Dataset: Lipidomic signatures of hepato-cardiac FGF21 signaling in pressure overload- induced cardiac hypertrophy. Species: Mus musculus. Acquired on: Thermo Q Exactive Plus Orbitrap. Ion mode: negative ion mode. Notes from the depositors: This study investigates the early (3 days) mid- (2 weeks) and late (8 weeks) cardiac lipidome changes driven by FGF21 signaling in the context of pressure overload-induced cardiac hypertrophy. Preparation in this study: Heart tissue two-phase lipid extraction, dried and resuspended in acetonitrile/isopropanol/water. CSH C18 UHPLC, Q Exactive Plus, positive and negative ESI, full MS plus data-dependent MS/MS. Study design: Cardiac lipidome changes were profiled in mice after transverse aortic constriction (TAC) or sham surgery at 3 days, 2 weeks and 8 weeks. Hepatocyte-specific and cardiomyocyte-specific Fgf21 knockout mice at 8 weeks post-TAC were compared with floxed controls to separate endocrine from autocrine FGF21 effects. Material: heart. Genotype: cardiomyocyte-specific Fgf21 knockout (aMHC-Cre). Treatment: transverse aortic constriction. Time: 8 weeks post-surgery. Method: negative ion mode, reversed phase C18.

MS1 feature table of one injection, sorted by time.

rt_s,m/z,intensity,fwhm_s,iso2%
610,302.865,7.9e4,38,-
610,206.878,7.2e4,37,-
610,209.880,6.6e4,36,-
610,917.485,6.1e4,7,-
610,231.005,5.9e4,104,-
610,178.858,1.9e5,6,-
610,941.486,1.9e5,11,-
610,892.482,1.4e5,11,-
610,230.988,5.8e4,14,-
612,860.544,7.1e4,11,-
612,244.829,6.4e4,37,-
612,730.540,1.9e5,17,-
612,183.855,6.3e4,43,-
613,247.824,1.2e5,36,-
613,778.578,7.8e4,5,-
613,215.845,6.9e4,41,-
613,353.005,6.7e4,27,-
613,308.998,5.9e4,29,-
614,221.129,1.4e5,95,-
614,230.987,7.0e4,15,-
614,293.180,6.9e4,50,-
614,746.551,6.5e4,11,-
614,321.018,6.2e4,157,-
615,643.041,6.4e4,59,-
615,389.006,6.3e4,61,-
616,866.629,8.9e4,14,-
616,245.004,6.1e4,38,-
619,898.476,1.3e5,10,-
619,818.533,1.0e5,11,-
620,851.474,2.1e5,10,-
621,899.475,3.5e5,11,19
621,178.858,1.7e5,10,-
621,326.188,2.6e5,164,-
621,473.283,1.6e5,32,-
621,730.620,9.9e4,25,-
621,176.858,7.0e4,23,-
621,928.427,6.2e4,8,-
623,850.471,2.5e5,12,-
623,744.602,7.7e4,5,-
624,455.014,7.0e4,105,-
624,212.997,6.8e4,13,-
624,230.988,5.9e4,7,-
625,161.888,1.0e5,24,-
625,746.616,1.7e5,25,-
625,866.466,6.1e4,6,-
626,729.616,1.9e5,25,-
626,743.611,1.8e5,13,-
626,926.493,1.1e5,12,-
626,162.887,9.2e4,74,-
626,924.492,7.4e4,11,-
627,745.611,3.9e5,29,-
627,908.631,2.0e5,12,-
627,725.643,1.8e5,23,-
627,917.607,1.6e5,14,-
627,876.487,1.5e5,13,29
627,952.560,1.4e5,14,26
627,789.565,1.2e5,13,-
627,775.514,1.1e5,9,-
627,742.633,9.5e4,21,-
627,951.560,9.5e4,14,-
627,163.888,6.3e4,101,-
627,892.482,6.2e4,5,-
627,253.119,6.0e4,103,-
627,857.573,6.0e4,56,-
627,421.012,5.9e4,146,-
628,839.619,2.2e5,54,-
628,1027.867,5.9e4,41,-
629,925.491,2.0e5,10,-
630,762.601,2.7e5,23,-
630,788.561,2.2e5,14,-
630,820.620,1.9e5,12,-
630,918.610,1.2e5,12,-
631,702.546,1.2e5,15,-
631,871.617,1.0e5,10,-
631,793.601,9.5e4,13,-
631,164.888,1.4e5,75,-
631,591.048,6.9e4,4,-
632,743.597,1.4e5,11,-
633,843.594,2.8e5,44,-
633,819.575,1.5e5,20,-
634,816.614,2.2e5,17,-
634,802.578,1.2e5,12,-
634,212.997,8.1e4,27,-
634,515.015,6.3e4,23,-
636,920.571,7.8e4,12,-
636,205.877,6.7e4,16,-
638,823.583,1.1e5,13,-
638,746.572,6.2e4,11,-
639,226.909,1.0e5,15,-
639,955.523,8.9e4,12,-
639,333.019,6.8e4,116,-
639,954.523,6.0e4,10,-
639,222.878,3.2e5,72,-
639,217.878,1.0e5,9,-
640,244.897,3.9e5,11,-
640,245.895,3.5e5,11,-
640,198.903,1.8e5,10,-
640,334.856,1.7e5,13,-
640,330.858,1.3e5,13,-
640,227.907,9.9e4,15,-
641,183.916,1.3e5,16,-
641,182.918,7.8e4,16,-
641,230.988,6.3e4,16,-
641,215.845,6.0e4,15,-
642,228.905,6.4e4,63,-
643,818.572,2.9e5,20,-
643,794.573,7.2e4,9,-
644,250.995,1.0e5,275,-
644,909.644,6.6e4,13,-
646,501.036,6.5e4,69,-
646,519.027,6.4e4,118,-
647,193.926,1.2e5,220,-
649,230.987,6.0e4,21,-
649,166.890,5.8e4,70,-
650,245.004,6.2e4,4,-
651,474.286,6.9e4,28,-
651,295.001,6.1e4,112,-
651,795.639,6.0e4,10,-
651,826.471,1.1e5,12,-
653,846.635,6.1e4,15,-
654,849.598,2.3e5,28,-
654,981.538,2.3e5,23,-
654,533.043,6.4e4,114,-
654,894.624,6.3e4,8,-
654,543.047,6.0e4,70,-
654,756.556,3.0e5,12,-
654,946.586,1.8e5,26,-
654,875.474,1.5e5,11,-
654,822.580,1.4e5,18,-
654,836.620,1.0e5,16,-
654,773.591,1.0e5,15,-
654,858.670,1.0e5,12,-
654,245.004,7.0e4,38,-
655,251.140,7.5e4,22,-
655,657.057,6.1e4,76,-
656,387.027,9.5e4,61,-
657,772.587,2.4e5,14,-
657,757.558,1.7e5,10,-
657,746.615,1.4e5,26,-
657,947.588,1.3e5,27,-
657,983.540,7.0e4,20,-
658,161.893,3.7e5,90,-
658,900.596,1.2e5,24,-
659,778.577,3.3e5,13,18
659,980.539,1.7e5,22,-
659,850.601,1.2e5,27,-
659,764.561,8.0e4,15,-
659,154.973,6.3e4,35,-
659,451.039,6.3e4,93,-
659,399.010,6.0e4,34,-
659,163.912,5.9e4,29,-
660,230.988,6.5e4,14,-
660,901.599,6.2e4,28,-
660,207.004,5.9e4,82,-
661,591.047,5.8e4,8,-
661,209.004,6.4e4,108,-
661,235.108,6.0e4,85,-
664,342.856,1.5e5,47,-
664,341.858,9.1e4,51,-
664,224.996,6.4e4,152,-
665,547.022,6.5e4,109,-
667,628.536,8.8e4,12,-
667,724.520,1.0e5,9,-
668,359.846,1.0e5,39,-
668,230.988,8.3e4,6,-
668,358.848,6.5e4,40,-
668,347.014,5.8e4,36,-
669,627.532,2.3e5,10,-
669,768.556,2.0e5,9,-
670,725.523,6.4e4,7,-
676,882.624,3.7e5,15,18
676,1249.817,8.9e4,9,-
678,178.858,1.3e5,14,-
678,230.988,5.9e4,11,-
681,764.561,5.9e4,15,-
683,728.561,3.0e5,12,13
683,908.640,1.1e5,17,-
684,197.856,9.4e4,104,-
684,228.905,7.0e4,49,-
684,307.002,6.5e4,105,-
684,854.593,6.3e4,58,-
684,802.577,1.5e5,13,-
684,803.581,1.3e5,13,-
684,177.888,6.6e4,206,-
685,820.587,6.1e4,10,-
688,212.997,7.6e4,64,-
689,178.858,1.3e5,19,-
690,176.858,7.9e4,20,-
690,850.561,7.6e4,31,-
691,212.910,1.1e5,126,-
692,777.564,3.7e5,15,-
696,817.645,2.6e5,14,-
697,806.649,1.3e5,14,-
697,914.604,6.7e4,11,-
698,800.627,2.5e5,11,-
699,750.534,8.1e4,9,-
699,752.561,2.4e5,15,14
699,653.548,1.5e5,9,-
699,806.572,1.4e5,12,-
700,805.645,2.6e5,15,-
700,413.026,5.9e4,31,-
702,178.858,1.3e5,3,-
702,807.575,8.5e4,11,-
702,714.545,6.9e4,13,-
703,218.877,1.3e5,135,-
703,884.640,8.3e4,22,-
704,844.481,8.2e4,11,-
704,892.487,8.2e4,10,-
706,293.180,7.2e4,49,-
706,812.543,6.1e4,13,-
706,184.889,4.0e5,214,-
706,893.485,1.2e5,14,-
706,209.880,7.3e4,19,-
706,245.004,6.1e4,52,-
706,547.022,6.1e4,30,-
707,175.888,9.1e4,214,-
708,222.878,3.4e5,141,-
708,227.907,1.6e5,114,-
709,330.858,3.0e5,52,-
709,249.826,6.6e4,108,-
711,157.884,1.9e5,211,-
712,216.853,2.0e5,115,-
712,224.880,1.6e5,199,-
712,274.896,1.0e5,72,-
712,184.863,8.0e4,34,-
715,764.561,2.2e5,11,-
715,200.850,1.7e5,112,-
715,218.877,1.3e5,18,-
715,1381.859,9.8e4,10,46
715,302.865,9.7e4,33,-
715,176.858,7.0e4,20,-
717,778.577,1.4e5,23,-
718,178.858,1.2e5,4,-
720,176.858,6.4e4,7,-
720,180.889,6.4e4,215,-
720,230.988,6.1e4,13,-
720,226.909,1.1e5,92,-
720,1355.842,6.7e4,9,-
721,221.878,1.4e5,205,-
721,790.577,7.5e4,15,-
722,820.655,8.9e4,17,-
723,820.587,1.2e5,17,-
723,178.858,1.1e5,4,-
723,966.575,7.1e4,12,-
725,858.680,7.1e4,16,-
725,875.687,2.1e5,13,-
725,757.625,5.9e4,12,-
727,857.677,1.5e5,15,-
728,212.997,6.3e4,26,-
729,164.894,3.9e5,215,-
729,161.893,3.8e5,114,-
729,834.635,8.6e4,14,-
730,849.671,6.6e4,15,-
730,931.623,6.2e4,17,-
730,688.589,6.5e4,10,-
734,160.885,2.0e5,211,-
734,790.598,7.3e4,20,-
735,247.892,1.7e5,77,-
735,182.918,8.9e4,89,-
735,195.854,7.3e4,21,-
736,176.858,7.4e4,19,-
736,218.877,1.4e5,8,-
738,820.608,1.2e5,19,-
739,918.661,1.1e5,16,-
739,376.836,1.1e5,90,-
739,197.851,7.1e4,27,-
741,158.885,3.3e5,209,-
741,192.889,3.1e5,208,-
741,206.972,1.1e5,61,-
741,178.977,7.9e4,22,-
742,186.887,3.1e5,202,-
742,330.858,2.7e5,23,-
742,220.877,2.4e5,209,-
742,366.807,5.9e4,23,-
742,243.906,2.4e5,108,-
742,216.879,2.3e5,140,-
742,1185.737,2.0e5,21,30
742,218.877,1.4e5,6,-
742,178.858,1.3e5,20,-
742,919.664,7.7e4,17,-
744,349.817,9.0e4,30,-
746,869.676,7.8e4,13,-
747,892.645,7.0e4,17,-
747,230.987,6.0e4,20,-
750,176.858,8.7e4,12,-
750,337.856,6.6e4,47,-
751,740.561,9.0e4,12,-
751,816.613,7.3e4,14,-
752,198.864,2.2e5,114,-
752,178.858,1.5e5,5,-
752,215.845,6.7e4,115,-
752,258.901,3.4e5,87,-
752,338.858,2.5e5,114,-
752,218.877,1.3e5,23,-
752,241.825,8.2e4,111,-
752,245.816,8.1e4,105,-
753,831.601,7.5e4,12,-
753,319.002,7.2e4,11,-
755,243.953,9.6e4,18,-
755,230.988,6.1e4,22,-
755,333.857,3.6e5,115,-
755,178.858,1.7e5,3,-
755,210.848,9.0e4,28,-
755,1141.845,6.9e4,16,-
755,211.849,6.8e4,16,-
755,806.590,6.2e4,11,-
756,902.502,1.8e5,13,-
756,725.642,9.0e4,14,-
756,723.536,7.9e4,16,-
757,950.507,1.2e5,14,-
757,235.931,6.5e4,33,-
757,951.506,2.6e5,13,26
757,762.601,1.5e5,19,-
757,730.619,8.5e4,10,-
757,176.858,7.4e4,6,-
758,473.283,9.8e4,12,-
758,455.014,5.9e4,42,-
759,258.901,3.0e5,29,-
759,609.558,2.2e5,15,-
759,844.596,1.2e5,16,-
759,870.564,1.1e5,10,-
759,840.623,8.9e4,15,-
759,763.604,7.6e4,21,-
760,903.505,1.4e5,11,-
760,244.829,6.3e4,111,-
761,839.619,1.3e5,17,-
761,259.901,8.3e4,54,-
761,300.866,7.0e4,35,-
762,845.667,2.3e5,19,-
762,212.997,6.7e4,20,-
762,183.855,6.3e4,20,-
763,247.824,1.4e5,113,-
764,301.866,8.9e4,62,-
764,172.889,8.8e4,213,-
766,176.858,7.5e4,9,-
766,212.997,6.1e4,5,-
767,163.886,1.8e5,211,-
769,159.884,3.1e5,213,-
769,625.561,6.3e4,11,-
770,178.858,1.3e5,9,-
770,1263.832,6.7e4,11,-
770,240.911,1.2e5,113,-
771,219.878,2.3e5,208,-
771,624.558,1.3e5,12,-
771,197.851,8.4e4,22,-
772,189.888,3.0e5,209,-
772,332.856,2.3e5,109,-
772,183.916,2.1e5,112,-
772,341.885,1.4e5,24,-
772,218.877,1.3e5,9,-
772,304.866,1.3e5,56,-
772,178.858,1.2e5,3,-
772,180.972,9.7e4,14,-
772,176.858,7.5e4,5,-
772,192.855,7.3e4,21,-
772,243.815,6.4e4,62,-
772,339.788,6.3e4,16,-
773,158.892,3.5e5,19,-
773,178.977,6.3e4,26,-
774,330.858,3.2e5,40,-
774,335.857,2.7e5,113,-
774,202.856,1.2e5,113,-
774,236.841,9.0e4,23,-
774,298.867,7.9e4,59,-
774,195.854,7.4e4,22,-
775,190.858,1.0e5,25,-
778,366.807,6.5e4,20,-
778,308.998,6.1e4,77,-
778,218.877,1.1e5,9,-
779,656.584,1.1e5,5,-
780,207.878,1.9e5,64,-
781,171.884,3.3e5,25,-
781,177.907,7.4e4,24,-
781,247.899,6.5e4,10,-
781,732.556,6.5e4,6,-
781,219.875,2.2e5,21,-
781,792.613,2.0e5,32,-
781,845.667,1.5e5,10,-
781,833.612,1.4e5,25,-
781,249.892,1.0e5,11,-
781,283.001,8.2e4,177,-
781,152.910,8.1e4,10,-
781,206.878,7.3e4,22,-
781,453.018,6.1e4,54,-
782,201.879,1.2e5,64,-
782,176.858,1.0e5,11,-
782,173.881,9.5e4,20,-
782,337.206,6.8e4,16,-
782,319.002,6.1e4,21,-
784,293.180,1.1e5,23,-
784,819.633,8.5e4,12,-
784,481.030,6.1e4,11,-
785,161.912,1.3e5,32,-
785,850.561,9.4e4,38,-
785,197.906,8.1e4,11,-
785,315.008,6.0e4,20,-
785,831.633,9.1e4,3,-
786,814.642,3.5e5,4,-
786,818.629,1.8e5,11,-
786,820.588,1.5e5,4,-
